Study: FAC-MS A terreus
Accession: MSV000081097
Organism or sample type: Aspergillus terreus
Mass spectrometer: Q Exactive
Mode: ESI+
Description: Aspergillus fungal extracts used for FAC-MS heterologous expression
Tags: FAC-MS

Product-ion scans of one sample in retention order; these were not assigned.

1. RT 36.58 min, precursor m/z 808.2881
105.0340 333
134.0603 40
249.0661 222
382.1185 999
383.1221 100

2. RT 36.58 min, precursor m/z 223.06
149.0236 956
177.0549 116
205.0862 999
206.0895 52

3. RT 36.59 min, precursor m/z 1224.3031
105.0340 225
249.0662 115
364.1076 207
382.1185 999
383.1219 131

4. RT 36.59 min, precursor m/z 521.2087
69.0707 85
83.0498 145
105.0340 303
170.0965 61
182.0967 290
184.1122 147
194.0604 77
194.0968 128
196.0395 69
196.1124 215
208.0759 999
209.0794 88
210.0549 102
210.0916 64
222.0917 231
224.1072 285
234.0915 294
250.0866 142
252.1025 96
262.0865 89
391.1440 70
406.1314 112
407.1395 163
435.1352 83
448.1411 63
457.1916 78
485.1872 64
503.1984 137

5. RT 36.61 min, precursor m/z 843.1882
105.0340 422
249.0663 183
364.1078 304
382.1189 999
383.1219 118

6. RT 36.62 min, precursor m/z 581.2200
105.0340 799
134.0602 226
200.1072 170
249.0661 720
250.0699 51
338.1286 72
364.1079 104
382.1186 999
383.1222 125
449.1504 94
503.1971 182

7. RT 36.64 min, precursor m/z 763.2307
105.0341 682
134.0603 158
249.0663 541
338.1291 47
364.1082 96
382.1190 999
383.1225 92

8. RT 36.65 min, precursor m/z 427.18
105.0340 850
106.0373 63
134.0603 215
200.1071 53
203.0341 435
249.0661 715
250.0697 76
265.0861 51
291.0654 63
309.0760 92
337.0704 177
338.1286 66
355.0806 122
364.1082 98
382.1187 999
383.1222 199

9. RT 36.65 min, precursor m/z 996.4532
72.0816 66
105.0340 372
134.0604 67
148.0759 78
249.0663 301
250.0700 47
274.1805 233
318.1700 109
345.2174 73
364.1078 94
368.1389 125
369.1428 40
382.1188 999
383.1220 264

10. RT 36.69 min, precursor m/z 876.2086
105.0340 223
210.0763 41
249.0662 101
364.1078 191
382.1189 999
383.1222 113

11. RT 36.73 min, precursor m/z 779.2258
105.0341 999
134.0604 130
249.0663 633
250.0699 43
338.1288 44
353.0923 135
364.1080 81
380.1036 173
381.0873 217
382.1192 943
383.1226 112

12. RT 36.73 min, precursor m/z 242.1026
158.0602 175
200.1072 490
201.1107 165
210.0763 999
211.0797 63

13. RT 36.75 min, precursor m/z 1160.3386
105.0340 374
134.0603 71
249.0661 349
364.1078 48
380.1035 60
381.0874 78
382.1174 999
383.1224 91

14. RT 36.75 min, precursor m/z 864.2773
105.0341 596
134.0603 112
173.0965 79
210.0765 125
225.0663 75
249.0663 467
338.1287 40
364.1082 109
382.1189 999
383.1223 155
384.1257 46

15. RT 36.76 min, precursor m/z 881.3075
105.0341 285
134.0604 46
155.0858 42
173.0965 999
174.0998 54
191.1070 152
249.0663 193
329.1172 75
345.1122 57
363.1227 77
382.1190 415
383.1225 126
391.1185 49
441.1557 62

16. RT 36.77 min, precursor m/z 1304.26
105.0340 127
249.0661 75
364.1075 150
382.1185 999
383.1220 125

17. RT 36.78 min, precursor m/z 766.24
105.0340 999
106.0374 330
134.0603 199
135.0636 83
249.0662 557
250.0697 453
251.0725 153
364.1080 56
365.1115 97
366.1221 60
368.1396 113
382.1190 486
383.1223 833
384.1250 549
385.1280 86

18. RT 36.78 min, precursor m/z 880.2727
105.0341 560
134.0603 120
173.0964 425
191.1069 67
249.0662 492
338.1285 48
364.1082 88
382.1188 999
383.1225 87

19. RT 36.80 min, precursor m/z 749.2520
105.0340 218
120.0812 91
134.0603 47
249.0662 305
368.1393 999
369.1430 120
382.1189 326
383.1225 41

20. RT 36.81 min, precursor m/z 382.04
105.0339 999
134.0602 384
249.0660 846
250.0694 61
338.1285 43
364.1076 127

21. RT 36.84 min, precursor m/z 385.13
95.0498 45
105.0340 999
106.0374 732
107.0381 72
107.0408 123
134.0603 342
135.0636 280
136.0668 60
238.0978 65
249.0662 288
250.0697 609
251.0724 666
252.0751 91
340.1375 46
366.1140 179
385.1279 115

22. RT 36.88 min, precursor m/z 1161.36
105.0340 261
134.0603 58
249.0661 261
364.1078 41
382.1174 999
383.1222 157

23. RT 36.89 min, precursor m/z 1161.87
105.0340 246
134.0602 53
249.0660 246
382.1174 999
383.1218 227

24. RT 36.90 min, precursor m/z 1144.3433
105.0340 354
134.0603 93
249.0661 367
364.1077 53
382.1174 999
383.1223 103

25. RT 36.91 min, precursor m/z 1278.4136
105.0340 55
155.0857 84
173.0963 999
174.0996 138
249.0661 55
382.1187 239
383.1221 81
481.1503 46

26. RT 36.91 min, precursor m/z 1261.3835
105.0340 312
134.0603 87
249.0661 348
364.1077 60
382.1173 999
383.1224 112

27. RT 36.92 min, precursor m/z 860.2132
105.0340 192
249.0661 79
364.1079 175
382.1187 999
383.1220 81

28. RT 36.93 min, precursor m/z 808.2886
105.0341 217
134.0603 48
249.0663 193
382.1187 999
383.1221 123

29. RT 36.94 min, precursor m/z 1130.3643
105.0340 203
120.0811 69
134.0602 45
249.0660 317
368.1382 999
369.1425 99
382.1182 616
383.1219 60

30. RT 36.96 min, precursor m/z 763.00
105.0341 641
134.0604 171
249.0663 563
338.1289 54
364.1082 74
382.1188 999
383.1224 44

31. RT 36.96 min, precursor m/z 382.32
105.0340 999
106.0373 58
134.0602 386
249.0660 841
250.0696 111
338.1288 43
364.1080 107

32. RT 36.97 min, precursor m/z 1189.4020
105.0341 142
249.0663 142
382.1177 999
383.1227 117

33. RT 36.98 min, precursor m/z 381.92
105.0340 999
134.0603 385
249.0662 843
338.1288 42
364.1083 108

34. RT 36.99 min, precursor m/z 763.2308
105.0340 679
134.0603 173
249.0661 590
338.1285 52
364.1080 80
382.1187 999
383.1222 90

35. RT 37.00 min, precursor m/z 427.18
105.0341 780
134.0604 209
249.0663 684
250.0699 64
338.1287 58
364.1080 79
382.1190 999
383.1224 137

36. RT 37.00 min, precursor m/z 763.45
105.0340 721
134.0603 185
249.0662 604
250.0698 65
338.1288 52
364.1081 71
382.1188 999
383.1222 215

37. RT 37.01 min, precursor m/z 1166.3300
105.0339 279
106.0373 107
134.0602 77
249.0660 196
250.0695 149
251.0725 49
382.1183 515
383.1219 591
384.1248 418
385.1281 182
404.1011 999
405.1039 115
422.1120 70

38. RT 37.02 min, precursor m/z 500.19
155.0857 126
173.0964 999
174.0996 244
191.1069 45

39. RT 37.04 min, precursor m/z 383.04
105.0340 999
106.0373 99
134.0602 380
135.0636 43
249.0661 771
250.0695 172
364.1078 92

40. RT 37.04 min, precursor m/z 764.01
105.0340 765
106.0373 51
134.0602 187
249.0661 610
250.0696 98
338.1285 61
364.1079 77
382.1186 999
383.1220 269

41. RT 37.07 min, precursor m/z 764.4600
105.0341 967
106.0374 127
134.0603 237
249.0663 722
250.0698 248
338.1292 53
364.1081 77
365.1116 46
382.1189 999
383.1223 602
384.1251 62

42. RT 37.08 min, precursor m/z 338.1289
91.0550 6
105.0340 21
123.0810 5
233.0711 22
235.0868 27
281.1115 22
310.1098 5
311.1185 86
321.3714 5
338.1285 999

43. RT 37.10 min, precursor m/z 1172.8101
95.0497 43
105.0340 431
134.0603 94
249.0662 423
250.0694 95
364.1077 128
365.1118 49
382.1186 999
383.1222 278
384.1243 53
410.0439 138
428.0554 85
436.0390 200
437.0417 108
438.0424 64
454.0495 87
455.0530 41
456.0502 50
714.1155 47
800.1439 42

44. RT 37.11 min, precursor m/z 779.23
105.0340 999
134.0602 47
249.0661 215
353.0920 223
380.1032 40
381.0870 259
382.1186 365

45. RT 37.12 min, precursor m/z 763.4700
105.0341 695
134.0603 183
249.0662 624
250.0696 68
338.1287 55
364.1080 77
382.1188 999
383.1223 164

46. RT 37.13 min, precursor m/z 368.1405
91.0548 25
105.0340 93
120.0811 328
130.0654 34
234.0792 27
249.0661 612
250.0695 43
277.0849 84
323.1178 32
351.1125 39
368.1392 999

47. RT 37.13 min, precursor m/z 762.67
105.0340 632
134.0603 165
249.0661 563
338.1287 52
364.1079 73
382.1186 999

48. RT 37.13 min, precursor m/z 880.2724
105.0341 498
134.0603 116
173.0964 203
249.0662 448
338.1288 40
364.1083 74
382.1189 999
383.1220 73

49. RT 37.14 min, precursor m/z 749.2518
105.0341 229
120.0812 87
134.0603 47
249.0663 326
368.1393 999
369.1430 87
382.1190 326

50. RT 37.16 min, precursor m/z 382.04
105.0340 999
134.0603 400
249.0661 841
250.0697 46
338.1286 42
364.1080 107

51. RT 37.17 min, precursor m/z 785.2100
105.0340 533
130.0540 46
134.0607 103
219.0480 47
225.0662 281
249.0667 333
265.2456 49
301.6764 48
325.3934 64
338.1293 57
382.1189 776
383.1230 216
404.1017 999
405.1060 115
489.2752 61
